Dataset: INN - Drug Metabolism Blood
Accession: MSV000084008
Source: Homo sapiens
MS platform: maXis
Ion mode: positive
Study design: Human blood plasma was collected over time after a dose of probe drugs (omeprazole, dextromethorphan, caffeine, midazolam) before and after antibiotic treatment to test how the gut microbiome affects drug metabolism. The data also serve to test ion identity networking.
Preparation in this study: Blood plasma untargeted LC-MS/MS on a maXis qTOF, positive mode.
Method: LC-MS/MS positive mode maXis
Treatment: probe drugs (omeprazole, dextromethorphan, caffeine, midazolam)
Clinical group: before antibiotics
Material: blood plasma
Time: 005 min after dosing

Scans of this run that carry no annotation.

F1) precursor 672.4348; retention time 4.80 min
#m/z	relative abundance
145.0867	8
217.1246	8
230.0800	7
232.0009	9
269.2391	8
307.1833	7
328.2738	9
339.3862	8
485.8147	10
494.2220	9
500.7043	9
534.3978	9
565.9236	10
607.3148	9
629.2459	8
631.2002	8
635.0454	11
638.4007	8
653.1943	7
669.0906	9
669.9613	9
672.4318	100

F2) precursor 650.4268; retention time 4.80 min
#m/z	relative abundance
89.0595	34
148.1094	10
183.0960	9
194.1345	11
346.1854	11
355.0718	9
381.3171	9
388.2623	10
460.1968	9
467.1571	9
480.2813	10
485.3382	10
489.7420	9
502.7402	9
522.8690	9
535.3151	9
605.1351	11
620.8895	9
631.8256	10
647.4122	12
648.3738	11
650.4224	100

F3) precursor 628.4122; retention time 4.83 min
#m/z	relative abundance
184.8991	71
209.1239	75
237.1582	58
277.2208	54
295.2156	67
343.1253	65
345.8033	67
346.9550	79
358.0405	56
363.9594	56
384.7462	54
424.7094	50
433.2274	67
469.2125	67
471.3039	67
521.2773	67
532.7015	96
553.1409	92
611.8876	50
625.2669	54
626.3472	79
626.4146	100

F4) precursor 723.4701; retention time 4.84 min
#m/z	relative abundance
86.0974	16
117.0938	9
153.1326	10
191.1268	10
203.1669	11
257.0828	10
280.1172	12
366.2331	12
368.2422	10
386.8565	9
436.2827	9
485.3186	11
541.3447	12
549.7165	8
552.5795	13
580.5777	10
616.6327	11
626.4293	11
666.6879	12
668.1035	9
693.8793	15
723.4667	100

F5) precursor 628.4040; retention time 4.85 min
#m/z	relative abundance
117.0846	8
157.1248	7
222.1514	12
227.1588	8
267.1702	9
291.2317	7
324.4016	11
325.1212	9
346.8112	8
389.1075	8
406.3500	9
451.3203	9
463.3643	9
489.2855	7
493.1943	10
512.3284	13
530.9875	9
534.7721	7
543.3944	7
560.6735	7
577.2257	10
628.4085	100

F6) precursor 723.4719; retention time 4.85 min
#m/z	relative abundance
86.0969	13
136.0747	11
158.9651	9
159.1393	10
203.1656	10
279.2658	11
286.1446	10
293.1761	10
327.1751	9
418.1847	11
427.1958	9
484.2968	10
495.2619	12
524.0354	9
528.3205	16
540.7747	9
542.4839	9
546.6456	17
661.4498	10
684.9274	10
710.1209	9
723.4724	100

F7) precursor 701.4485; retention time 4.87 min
#m/z	relative abundance
158.0949	7
161.1273	9
179.0649	8
184.0740	100
194.1225	13
237.1615	9
242.8945	8
346.0294	9
360.2119	8
407.3026	7
417.1314	7
433.9167	10
483.6935	7
504.3473	7
524.0992	9
526.6860	7
584.1132	7
595.6175	7
638.7463	9
639.9468	8
687.4182	8
701.4564	92

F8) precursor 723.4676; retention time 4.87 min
#m/z	relative abundance
158.1057	6
184.0803	7
402.3733	5
440.0601	5
446.1761	5
473.1043	7
508.7504	8
509.9588	7
550.6857	6
562.2907	6
602.3017	5
607.4086	6
608.1810	5
610.7150	5
626.9553	5
636.4800	5
637.1449	5
660.8093	9
665.4204	6
720.4265	6
721.4586	5
723.4749	100

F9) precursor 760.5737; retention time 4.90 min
#m/z	relative abundance
184.0744	100
185.0801	4
760.5843	54

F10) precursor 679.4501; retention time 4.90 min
#m/z	relative abundance
145.0888	12
145.1226	9
173.1535	9
185.0768	18
186.1248	31
279.9651	12
299.1538	10
321.2398	12
323.1516	12
344.1424	12
353.2810	9
353.3077	15
479.1810	10
486.2259	11
511.1736	9
512.6742	10
555.7919	9
595.2656	9
622.2274	12
625.2133	10
676.9384	10
679.4408	100

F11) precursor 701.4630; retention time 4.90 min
#m/z	relative abundance
133.0922	13
147.1031	9
184.0750	100
193.1360	14
220.1266	10
288.0478	10
317.1957	12
363.0557	8
369.2954	9
403.2700	9
415.0363	9
424.2005	8
427.2146	11
490.8687	11
558.5212	10
598.6676	16
631.6073	10
649.3661	11
674.0313	11
681.0676	10
692.4175	8
698.5386	9

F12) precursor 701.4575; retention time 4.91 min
#m/z	relative abundance
89.0592	4
184.0745	100
201.0392	4
233.0832	4
275.2388	4
307.2286	6
382.3130	6
391.1270	6
394.1462	6
408.4697	5
423.3088	5
516.2934	5
555.1949	6
557.1429	4
566.1288	16
622.1006	6
622.4088	5
644.0114	7
653.2426	6
678.5601	5
690.4698	4
701.4504	70

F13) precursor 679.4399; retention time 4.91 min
#m/z	relative abundance
82.9433	7
101.1066	11
103.0777	9
157.9628	11
244.1505	8
304.8474	9
319.2136	10
353.2586	9
353.2814	8
378.6793	10
395.2859	8
435.0038	9
454.3045	8
505.2776	7
529.2342	10
537.3224	8
609.2853	10
639.5343	8
649.4432	8
676.9727	24
677.3762	11
679.4385	100

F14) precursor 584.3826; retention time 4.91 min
#m/z	relative abundance
101.0636	17
115.1083	10
125.0897	11
162.9045	11
265.2570	11
294.3596	14
298.8299	9
299.1403	15
311.2540	18
319.2365	13
322.1381	9
327.9527	9
345.7622	9
390.1986	9
391.2124	9
483.2878	10
505.7134	22
534.9490	10
564.3046	12
582.3543	12
582.7028	9
584.3824	100

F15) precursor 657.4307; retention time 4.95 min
#m/z	relative abundance
87.0433	8
132.1036	11
157.1270	8
280.8185	10
415.3016	8
445.0328	8
453.2713	9
473.2653	10
487.3593	9
494.7759	9
523.9518	9
537.2231	7
548.9831	7
564.9922	8
571.0521	7
583.0434	7
613.2015	7
650.1122	7
654.4181	8
654.9077	8
655.2243	9
657.4254	100

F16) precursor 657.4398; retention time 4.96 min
#m/z	relative abundance
89.0619	61
162.1225	65
188.1250	55
189.1445	55
242.8544	47
243.1138	61
263.0752	73
330.8381	55
337.1633	49
342.1433	55
425.2029	49
450.9736	63
471.0900	57
487.3398	100
488.1475	51
490.9901	61
515.3613	73
569.3568	57
579.3745	55
583.4402	57
601.3931	55
610.2943	84

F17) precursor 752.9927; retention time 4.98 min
#m/z	relative abundance
161.1156	21
162.9678	20
184.0716	100
186.1680	27
222.1391	29
234.0656	24
263.2469	23
329.1876	23
404.2518	29
422.0352	21
422.6663	31
437.5153	29
453.3983	20
470.9064	25
506.3320	21
535.6503	24
570.9825	20
631.5298	22
638.7863	31
724.4685	22
750.5129	24
752.9875	84

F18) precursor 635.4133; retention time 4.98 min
#m/z	relative abundance
89.0596	11
101.0971	13
184.0753	8
200.1410	14
235.1570	9
244.1396	11
261.8958	12
320.8846	8
375.2645	8
389.2220	8
445.3119	8
459.7791	13
554.5726	9
575.1537	9
586.4695	11
610.8765	11
611.3851	8
614.2270	10
632.4663	10
633.1905	11
633.4575	13
635.4120	100

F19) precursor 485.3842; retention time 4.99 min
#m/z	relative abundance
115.9632	59
155.0198	41
155.1064	55
185.1191	49
189.1639	45
247.2421	47
251.1247	41
253.0352	44
254.9738	45
281.2547	53
319.2688	55
401.3397	51
413.3508	68
419.7442	49
423.3523	100
431.3742	56
432.1021	45
449.3688	73
465.3578	50
468.3932	58
483.3330	42
483.3856	67

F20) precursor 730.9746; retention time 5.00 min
#m/z	relative abundance
159.1405	9
184.0729	48
232.0773	8
249.2256	8
306.2531	8
339.2858	13
384.2263	8
400.7994	8
407.9811	9
410.2996	15
451.1247	10
463.8466	8
476.7256	8
534.6481	9
543.9830	12
546.1332	9
561.2473	8
578.2716	9
720.4815	9
728.1306	8
729.0870	13
730.9749	100

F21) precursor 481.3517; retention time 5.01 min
#m/z	relative abundance
86.0957	8
95.0857	8
129.0826	8
181.1223	9
215.1112	9
231.1420	9
256.9711	12
285.0638	9
339.2545	15
377.2189	11
378.3469	9
381.3728	14
389.3523	11
403.3110	9
405.3267	14
413.3506	9
416.3279	12
443.9117	9
478.3400	10
479.1972	9
479.3385	30
481.3501	100

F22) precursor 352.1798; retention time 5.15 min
#m/z	relative abundance
140.9839	13
167.0411	23
170.9982	59
182.0217	14
184.9906	16
185.0132	55
189.0112	21
191.0032	17
196.9918	13
199.0255	26
203.0231	17
229.0494	17
255.0559	14
309.1342	24
311.1540	92
313.1433	22
313.3015	14
329.1666	100
330.1659	18
331.1548	16
331.3008	29
350.3232	13

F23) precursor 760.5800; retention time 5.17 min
#m/z	relative abundance
184.0752	100
185.0775	4
758.5731	4
760.5850	39

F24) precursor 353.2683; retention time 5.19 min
#m/z	relative abundance
75.0326	9
101.1209	10
167.2134	9
170.9981	18
174.9887	11
184.0751	24
189.0081	12
193.0558	9
201.0133	7
213.0364	12
239.0629	7
251.0497	9
281.1290	8
309.1386	10
311.1610	17
311.2800	9
313.1462	9
314.2960	8
329.1646	35
331.3081	35
332.3148	10
353.2725	100

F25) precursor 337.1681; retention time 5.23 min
#m/z	relative abundance
140.9855	10
181.0521	9
184.9833	8
185.0105	14
189.0055	12
193.0541	10
199.0050	12
199.0269	20
203.0226	22
205.0329	8
214.0307	7
225.0438	53
226.0542	9
227.0527	12
235.1012	9
239.0579	24
241.0525	9
243.0544	20
255.0746	10
267.0951	11
335.1545	15
337.1692	100

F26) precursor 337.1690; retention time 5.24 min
#m/z	relative abundance
170.9991	4
174.9919	13
176.9923	3
184.9838	6
185.0131	7
189.0082	12
191.0049	6
196.0711	4
199.0034	8
199.0264	5
203.0264	8
211.0272	5
213.0109	5
213.0407	4
225.0410	11
227.0399	3
229.0367	3
239.0592	9
243.0600	4
253.0754	5
335.1520	12
337.1691	100

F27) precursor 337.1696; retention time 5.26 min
#m/z	relative abundance
170.9945	8
172.9921	6
174.9919	5
181.0258	6
182.9995	9
184.9838	7
185.0095	11
189.0082	14
195.0728	7
199.0004	10
199.0285	7
201.0068	6
203.0256	5
217.0367	5
225.0433	16
226.0543	6
227.0633	5
237.1189	8
239.0604	14
241.0605	7
335.1605	7
337.1689	100

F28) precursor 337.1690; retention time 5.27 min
#m/z	relative abundance
170.9971	9
176.9869	11
181.0544	9
183.0366	9
185.0090	7
189.0088	32
194.9974	7
199.0239	14
201.0065	9
205.0201	8
205.0538	6
223.1016	6
225.0477	22
226.0523	7
227.0530	8
239.0600	12
253.0726	9
257.0759	7
293.1024	6
296.0725	6
335.1539	17
337.1706	100

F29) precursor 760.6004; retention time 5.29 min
#m/z	relative abundance
184.0749	100
185.0795	6
758.5761	3

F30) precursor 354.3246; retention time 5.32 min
#m/z	relative abundance
80.9457	10
81.0703	8
83.0835	10
99.0656	10
113.0820	11
117.0754	12
131.0881	11
132.0916	10
135.1151	11
140.0756	12
144.0886	10
149.0941	10
151.1121	9
175.1461	21
250.1882	9
295.0894	8
295.2770	12
313.2967	26
314.2932	10
319.3087	9
331.3021	100
332.3082	23

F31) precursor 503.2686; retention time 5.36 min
#m/z	relative abundance
133.1033	16
164.1502	17
168.9793	22
169.1075	15
220.2195	12
221.1983	11
223.0222	25
241.0402	14
279.0835	18
281.1058	100
283.1024	41
299.1065	15
301.1277	14
407.3164	30
418.2265	13
449.2176	12
465.3676	21
469.4003	18
500.2898	13
501.3568	44
501.3893	61
503.2648	53

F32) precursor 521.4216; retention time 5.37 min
#m/z	relative abundance
111.0426	24
123.1191	25
129.0566	38
205.1644	23
223.1802	24
235.1697	19
235.2112	23
249.1918	20
259.1693	21
263.2375	30
273.2553	25
315.2662	26
466.3673	21
483.3859	32
485.3908	22
501.3952	55
502.4005	35
503.4086	100
504.4132	33
504.4346	27
519.4029	57
521.4287	94

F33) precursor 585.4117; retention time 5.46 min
#m/z	relative abundance
210.1429	3
269.1505	4
270.8246	4
305.1707	5
337.1656	3
361.2344	100
362.2402	25
363.2481	5
439.3326	4
448.2954	3
467.3234	3
503.2714	5
513.4659	3
547.2908	3
566.3954	4
567.4102	4
582.4956	3
583.2513	8
583.3981	5
585.4096	73

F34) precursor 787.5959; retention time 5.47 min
#m/z	relative abundance
184.0748	100
185.0785	4
787.6018	19

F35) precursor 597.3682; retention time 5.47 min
#m/z	relative abundance
209.0825	4
271.0860	4
310.6883	4
314.1280	5
325.2510	10
326.2629	4
370.2038	7
373.1907	21
375.1826	13
391.2021	29
392.2025	12
393.1285	5
393.1922	23
551.1676	5
577.4799	5
577.5411	23
578.5408	7
579.5199	5
594.3737	6
595.3729	6
595.4248	7
595.5483	100

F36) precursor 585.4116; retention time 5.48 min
#m/z	relative abundance
337.2384	3
359.2193	3
361.2336	100
362.2380	15
363.2360	6
565.3865	3
583.3926	9
585.4126	60

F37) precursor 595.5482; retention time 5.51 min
#m/z	relative abundance
97.1051	6
125.1010	6
136.0803	6
163.1480	10
173.0110	14
175.1544	6
244.1642	7
341.1656	6
373.1938	9
376.1828	7
391.2021	49
393.1920	8
422.7829	8
435.3461	8
557.4422	6
561.4915	16
575.4652	13
577.5370	22
592.4007	9
593.3366	8
593.4688	14
595.5510	100

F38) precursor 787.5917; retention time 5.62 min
#m/z	relative abundance
184.0749	100
185.0791	5

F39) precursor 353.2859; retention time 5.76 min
#m/z	relative abundance
77.0024	5
85.0993	6
99.0575	5
113.0772	13
122.0915	10
183.0667	7
230.1413	9
288.8631	7
293.2706	8
307.1502	7
314.2666	5
331.3197	5
341.7664	7
349.3080	8
351.0372	5
351.2102	11
353.2848	100

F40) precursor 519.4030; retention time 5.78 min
#m/z	relative abundance
184.0760	5
237.1486	11
239.1644	100
240.1678	15
303.2300	21
321.2600	5
391.3644	3
487.4309	3
503.4138	3
505.4300	4
517.3925	15
519.4019	95

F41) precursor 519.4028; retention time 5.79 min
#m/z	relative abundance
239.1646	100
240.1675	14
293.2065	4
303.2318	30
304.2383	5
322.2488	3
377.2666	5
419.2498	3
445.4111	3
517.3751	6
517.4080	5
519.4047	62

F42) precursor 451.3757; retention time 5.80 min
#m/z	relative abundance
165.1129	4
239.1263	6
279.2619	3
306.2545	6
309.0144	3
319.0927	5
334.0118	5
379.8443	4
388.3612	4
391.0491	3
392.3602	4
401.3706	5
406.2350	3
409.4254	4
417.3708	5
426.1919	4
433.3998	4
436.3648	6
449.2815	5
449.3089	5
449.3617	13
451.3778	100

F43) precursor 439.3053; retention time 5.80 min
#m/z	relative abundance
121.1041	10
158.1528	5
193.0936	9
195.0504	8
220.1662	8
233.1176	8
242.9605	5
259.0906	14
290.2248	7
300.9506	10
303.1224	6
341.3081	12
372.8024	7
377.2235	6
379.7990	9
419.2473	7
423.3842	7
436.1419	7
437.1952	88
437.2513	8
437.2956	13
439.3061	100

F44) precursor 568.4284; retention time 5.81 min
#m/z	relative abundance
138.1053	9
145.1020	26
146.1051	9
149.1270	11
171.1197	11
172.1309	9
173.1351	14
193.1021	14
197.1335	12
198.1422	11
283.2840	9
338.2659	17
428.2992	9
431.3257	9
476.3594	18
477.3733	11
531.4559	10
565.3841	14
565.4375	9
566.4045	15
566.5486	12
568.4283	100

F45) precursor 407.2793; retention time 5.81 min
#m/z	relative abundance
83.0853	17
95.0860	16
97.1025	8
111.1179	9
136.1206	9
225.8899	12
245.9654	8
253.0766	11
275.2718	6
322.1696	8
323.1296	6
326.7965	10
339.1877	7
363.2525	6
363.2884	6
387.3164	7
405.1648	7
405.2091	6
405.2784	10
405.3335	7
405.3712	18
407.2811	100

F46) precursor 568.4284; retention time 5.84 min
#m/z	relative abundance
119.0873	9
133.1026	10
135.1170	7
138.1058	6
145.1014	13
157.1015	7
171.1206	9
173.1341	8
175.1496	7
184.1272	7
197.1337	14
199.1500	8
209.1341	11
211.1486	10
237.1649	8
338.2639	32
339.2663	9
430.3256	15
476.3681	35
477.3692	17
566.4167	8
568.4294	100

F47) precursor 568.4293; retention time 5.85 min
#m/z	relative abundance
119.0857	7
133.1026	7
145.1017	8
157.1025	8
158.1111	5
159.1173	8
171.1180	5
173.1346	12
175.1521	5
183.1193	7
197.1326	6
199.1495	11
201.1659	6
209.1348	6
211.1509	5
338.2640	20
339.2646	5
430.3255	10
476.3653	33
477.3708	6
566.4167	8
568.4301	100

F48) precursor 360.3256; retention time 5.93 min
#m/z	relative abundance
157.8649	4
184.0751	8
184.8938	8
189.0319	7
251.1321	7
252.1398	10
309.1157	11
341.2302	8
358.2626	5
358.3663	5
360.3278	100

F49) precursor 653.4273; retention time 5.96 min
#m/z	relative abundance
125.1333	5
137.1022	5
175.0360	6
188.0279	6
203.0428	6
269.1120	7
301.0945	6
339.1519	7
371.1745	9
373.1915	43
374.1863	7
375.1825	10
389.1813	9
391.2000	100
392.2035	38
393.2018	37
463.1982	5
611.4084	6
650.5092	9
651.4020	11
651.5059	7
653.4294	33

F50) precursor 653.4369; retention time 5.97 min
#m/z	relative abundance
171.0009	6
185.0220	6
237.1812	6
272.0790	6
314.1115	5
325.1867	6
353.1756	6
370.1851	5
372.1775	6
373.1897	28
374.1886	9
375.1752	10
375.1993	9
389.1815	14
391.2019	100
392.2030	13
393.1966	16
394.2640	6
589.3748	6
650.4209	6
650.4678	7
653.4307	40

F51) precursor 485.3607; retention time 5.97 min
#m/z	relative abundance
126.0896	9
148.9340	7
158.9732	8
184.8889	14
187.9015	4
246.8403	6
340.3204	6
392.2011	4
414.9771	4
415.9138	8
434.2143	5
443.3086	7
447.4213	6
450.4238	4
479.6935	6
483.3798	6
485.3597	100

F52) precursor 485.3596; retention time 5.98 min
#m/z	relative abundance
121.0944	6
147.1134	7
148.0054	9
149.1332	9
157.9941	8
185.8906	3
256.2412	7
256.2620	8
258.1586	6
261.1377	7
283.2679	10
309.1841	5
337.2537	4
345.2007	5
403.9810	7
443.0354	8
447.3812	8
447.4275	3
465.4347	5
466.4002	5
483.3455	10
485.3600	100

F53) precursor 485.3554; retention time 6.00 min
#m/z	relative abundance
90.9775	9
95.0851	9
149.0191	12
228.2297	8
246.0917	12
282.8295	11
283.1808	9
293.9829	11
311.2961	9
314.7567	7
349.2464	8
395.0943	8
397.2616	10
413.4341	8
426.8343	13
429.2888	7
443.3578	8
448.3969	11
459.2825	9
460.2545	10
467.3508	7
485.3596	100

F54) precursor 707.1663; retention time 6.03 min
#m/z	relative abundance
184.0760	23
283.0637	5
285.1374	6
299.0754	5
341.0441	4
355.0701	7
356.0725	7
359.0311	6
361.0292	4
372.1057	5
373.0969	7
374.1061	5
428.9874	5
430.0946	9
431.0954	10
535.4381	5
540.7496	5
588.3978	5
588.4786	5
687.3487	4
705.5144	6
707.1686	100

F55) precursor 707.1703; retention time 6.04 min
#m/z	relative abundance
184.0775	4
223.0658	6
225.0679	4
266.9971	4
355.0727	12
357.0698	7
358.0721	3
361.0328	3
371.1026	6
372.1078	6
373.1051	6
429.2998	3
430.0903	4
431.0838	6
447.1228	8
482.0041	3
641.9174	3
663.4459	3
703.3892	3
703.5531	6
704.5646	3
707.1684	100

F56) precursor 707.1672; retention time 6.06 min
#m/z	relative abundance
184.0745	9
225.0468	11
225.0688	5
232.9588	5
336.2263	6
355.0663	5
356.0698	5
357.0657	10
359.0244	6
371.1002	10
373.1006	7
374.0657	5
383.1415	5
398.2873	5
447.1160	7
619.5336	8
651.3975	5
663.4465	5
664.4590	6
705.5052	9
705.5654	5
707.1681	100

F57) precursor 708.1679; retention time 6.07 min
#m/z	relative abundance
149.1329	15
179.0068	17
184.0755	30
224.0675	13
225.0701	18
226.9477	16
237.1199	13
275.1627	18
282.0540	15
299.0598	18
447.1279	15
495.2728	21
554.2676	14
571.4440	14
641.4532	17
663.4564	18
664.4371	20
665.3669	15
670.7673	17
674.5654	16
705.5828	17
708.1656	100

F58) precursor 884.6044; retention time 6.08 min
#m/z	relative abundance
167.1059	2
186.0404	1
232.9511	1
235.7478	2
305.9780	2
347.0956	1
365.1017	3
398.8531	1
544.7589	2
609.4849	1
695.5090	2
722.5495	3
723.5587	3
752.3524	2
777.1180	2
781.4283	2
815.0754	2
818.6211	1
842.4958	2
881.7601	2
881.9938	2
884.6034	100

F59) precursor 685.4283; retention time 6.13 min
#m/z	relative abundance
161.0206	7
161.1316	9
184.0758	6
212.2388	6
228.1321	8
284.8227	6
293.2603	5
317.2030	7
342.7765	7
355.1791	5
360.9154	7
368.1663	6
508.4880	7
514.3182	6
601.4446	7
627.5392	7
663.2018	6
669.5515	8
682.4162	11
683.3418	6
683.5171	7
685.4343	100

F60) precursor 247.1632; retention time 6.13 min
#m/z	relative abundance
124.0877	100
125.0907	15
148.0850	3
165.1164	8
206.1415	6

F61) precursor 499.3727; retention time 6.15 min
#m/z	relative abundance
101.0715	8
109.1050	9
151.1511	10
162.9105	11
207.1366	8
221.0176	7
246.9571	7
247.1290	7
284.8179	6
302.8486	8
340.2876	8
438.1901	6
440.3997	7
441.2775	6
459.7838	7
461.4366	10
473.9652	9
475.4001	6
479.4156	9
497.1703	8
497.4095	7
499.3732	100

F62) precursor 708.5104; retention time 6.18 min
#m/z	relative abundance
101.0708	12
122.9382	10
141.0915	12
160.0394	12
184.0845	12
383.1434	16
384.1313	10
412.7103	13
495.2624	17
497.2686	15
551.3226	18
581.4359	10
607.3950	73
608.4048	24
647.5989	12
653.0087	10
663.4074	13
663.4597	100
664.4524	62
669.5215	10
706.5070	10
708.5177	82

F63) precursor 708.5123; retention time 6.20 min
#m/z	relative abundance
337.1743	7
378.9701	7
383.1411	23
409.3781	8
482.0431	7
495.2619	46
496.2633	11
540.2155	8
543.1395	7
551.3254	29
551.9648	11
552.3292	9
589.3470	8
607.3845	28
608.3938	14
628.9595	7
629.1992	8
663.4518	100
664.4593	51
705.5854	8
706.6204	7
708.5159	66
